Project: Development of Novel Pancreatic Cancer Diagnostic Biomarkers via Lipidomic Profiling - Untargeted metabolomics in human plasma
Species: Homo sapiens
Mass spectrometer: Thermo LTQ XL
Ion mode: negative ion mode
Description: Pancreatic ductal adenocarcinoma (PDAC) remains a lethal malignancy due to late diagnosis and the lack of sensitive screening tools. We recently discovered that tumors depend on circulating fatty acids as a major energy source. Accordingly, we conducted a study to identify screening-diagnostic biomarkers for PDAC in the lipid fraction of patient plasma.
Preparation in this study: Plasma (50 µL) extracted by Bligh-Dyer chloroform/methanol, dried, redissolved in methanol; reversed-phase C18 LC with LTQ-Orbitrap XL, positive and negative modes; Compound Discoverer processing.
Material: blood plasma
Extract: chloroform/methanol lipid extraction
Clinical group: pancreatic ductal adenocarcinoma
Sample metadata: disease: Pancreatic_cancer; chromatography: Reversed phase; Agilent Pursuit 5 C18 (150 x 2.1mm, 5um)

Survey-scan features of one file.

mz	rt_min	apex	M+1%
180.972	10.23	2.6e5	-
316.946	10.23	1.9e5	-
384.933	10.23	7.2e4	-
238.931	10.23	3.8e4	-
157.011	10.23	3.4e4	-
174.955	10.23	3.4e4	-
452.920	10.23	2.8e4	-
306.918	10.23	2.6e4	-
170.944	10.23	1.8e4	-
242.942	10.23	1.7e4	-
831.654	10.39	3.3e4	51
250.143	10.40	8.4e3	-
218.971	10.42	1.1e4	-
857.670	10.43	7.3e4	51
110.984	10.43	4.2e4	-
118.992	10.43	1.1e4	-
139.007	10.43	8.3e3	-
692.615	10.96	1.1e5	50
102.957	10.96	6.1e4	-
666.600	10.96	5.4e4	48
157.011	10.96	3.2e4	-
845.670	11.44	2.3e4	54
162.982	11.47	1.2e4	-
680.617	11.93	1.9e4	-
242.943	11.98	2.1e4	-
170.944	12.25	1.7e4	-
374.905	12.25	1.5e4	-
249.963	12.33	1.6e4	-
162.982	12.45	1.1e4	-
110.984	12.52	1.8e4	-
859.686	12.57	3.1e4	53
218.971	12.58	1.3e4	-
104.954	12.95	1.6e4	-
694.631	13.12	4.8e4	47
110.984	14.03	1.5e4	-
306.918	14.83	5.0e4	-
170.944	14.83	3.1e4	-
374.905	14.83	2.5e4	-
104.954	14.83	2.3e4	-
113.989	14.84	2.4e4	-
